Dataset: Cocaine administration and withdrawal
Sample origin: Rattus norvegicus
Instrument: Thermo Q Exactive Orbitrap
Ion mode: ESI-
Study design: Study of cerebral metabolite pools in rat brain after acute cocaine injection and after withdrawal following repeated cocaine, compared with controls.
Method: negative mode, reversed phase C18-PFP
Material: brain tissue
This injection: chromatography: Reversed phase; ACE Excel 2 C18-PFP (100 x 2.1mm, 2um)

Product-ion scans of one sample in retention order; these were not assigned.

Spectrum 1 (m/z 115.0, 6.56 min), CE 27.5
#mass	height [%]
59.1	1
71.1	1
96.9	1
115.0	100

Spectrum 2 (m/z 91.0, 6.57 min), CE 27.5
#mass	height [%]
59.0	5
70.9	8
88.9	3
90.9	100

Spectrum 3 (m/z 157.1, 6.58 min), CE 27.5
#mass	height [%]
97.0	1
98.6	2
101.0	1
111.0	2
113.0	8
114.1	1
128.9	1
138.5	2
139.1	5
157.0	100

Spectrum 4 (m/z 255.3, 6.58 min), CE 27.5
#mass	height [%]
211.2	19
232.7	4
235.9	10
237.0	100
238.1	5
241.0	6
246.1	25
255.1	35

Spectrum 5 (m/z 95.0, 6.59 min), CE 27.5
#mass	height [%]
94.1	6
95.0	100

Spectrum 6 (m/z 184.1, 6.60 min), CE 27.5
#mass	height [%]
89.0	50
109.2	9
125.0	21
139.0	100
140.2	16
141.1	34
152.9	10
155.2	17
165.0	89
167.0	14

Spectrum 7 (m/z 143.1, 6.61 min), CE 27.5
#mass	height [%]
96.9	1
98.1	2
99.0	5
114.0	2
115.1	1
125.1	4
143.1	100

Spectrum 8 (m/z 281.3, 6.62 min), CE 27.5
#mass	height [%]
237.1	43
237.9	25
258.4	19
259.0	31
260.1	31
262.8	100
264.0	15
272.1	56
272.9	41
277.0	16

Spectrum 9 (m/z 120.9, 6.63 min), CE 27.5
#mass	height [%]
77.0	4
120.9	100

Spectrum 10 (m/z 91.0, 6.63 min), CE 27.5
#mass	height [%]
59.0	5
71.0	7
88.9	4
90.9	100

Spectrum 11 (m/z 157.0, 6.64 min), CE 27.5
#mass	height [%]
59.0	1
85.1	1
87.0	1
101.0	3
112.1	2
113.0	6
127.1	1
129.1	1
139.0	4
157.0	100

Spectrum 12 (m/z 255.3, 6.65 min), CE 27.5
#mass	height [%]
211.0	15
212.3	5
232.3	5
236.7	100
237.5	9
238.1	5
243.0	8
245.1	6
246.3	13
255.2	51

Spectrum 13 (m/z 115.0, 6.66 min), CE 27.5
#mass	height [%]
71.0	1
97.0	2
115.0	100

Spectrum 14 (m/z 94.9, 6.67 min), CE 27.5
#mass	height [%]
94.1	6
95.0	100

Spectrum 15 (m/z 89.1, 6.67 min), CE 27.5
#mass	height [%]
88.1	8
88.9	100

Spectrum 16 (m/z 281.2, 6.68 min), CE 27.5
#mass	height [%]
177.2	31
236.8	51
238.0	56
239.0	23
257.9	31
259.0	47
260.0	70
262.1	31
263.1	100
266.7	26

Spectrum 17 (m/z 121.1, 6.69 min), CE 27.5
#mass	height [%]
77.0	3
120.9	100

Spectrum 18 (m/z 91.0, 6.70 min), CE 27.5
#mass	height [%]
59.0	4
70.9	8
88.9	4
90.9	100

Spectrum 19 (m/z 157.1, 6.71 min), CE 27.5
#mass	height [%]
71.0	1
99.0	1
113.0	7
113.9	1
138.0	1
139.0	7
157.1	100

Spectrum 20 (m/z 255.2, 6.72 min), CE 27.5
#mass	height [%]
199.5	7
211.1	14
232.6	24
236.3	31
236.9	100
237.9	6
245.2	32
246.0	25
246.9	6
255.2	65

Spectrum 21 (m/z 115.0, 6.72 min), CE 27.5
#mass	height [%]
59.1	1
71.0	3
97.0	2
115.0	100

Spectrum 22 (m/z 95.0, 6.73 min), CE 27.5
#mass	height [%]
94.8	100

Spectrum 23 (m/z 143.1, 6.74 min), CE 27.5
#mass	height [%]
97.2	2
98.9	4
112.9	1
115.0	2
124.9	4
143.1	100

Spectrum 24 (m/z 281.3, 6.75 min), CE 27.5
#mass	height [%]
224.9	20
237.0	26
249.3	6
259.2	15
261.6	11
263.0	100
264.2	16
267.4	11
271.6	77
273.0	7

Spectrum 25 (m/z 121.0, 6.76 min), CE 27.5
#mass	height [%]
77.0	3
93.0	1
120.9	100

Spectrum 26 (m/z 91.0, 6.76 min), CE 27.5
#mass	height [%]
58.9	7
71.0	7
89.0	3
90.9	100

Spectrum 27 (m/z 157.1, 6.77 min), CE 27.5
#mass	height [%]
101.0	1
111.1	2
113.0	7
139.0	4
140.1	1
157.1	100

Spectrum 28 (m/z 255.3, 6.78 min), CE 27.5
#mass	height [%]
181.0	5
209.1	7
211.1	14
221.5	5
236.0	28
237.0	100
238.0	8
241.1	17
245.9	22
255.2	52

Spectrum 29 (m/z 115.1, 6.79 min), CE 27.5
#mass	height [%]
96.9	1
114.9	100

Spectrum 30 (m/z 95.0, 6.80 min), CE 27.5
#mass	height [%]
94.2	10
95.0	100
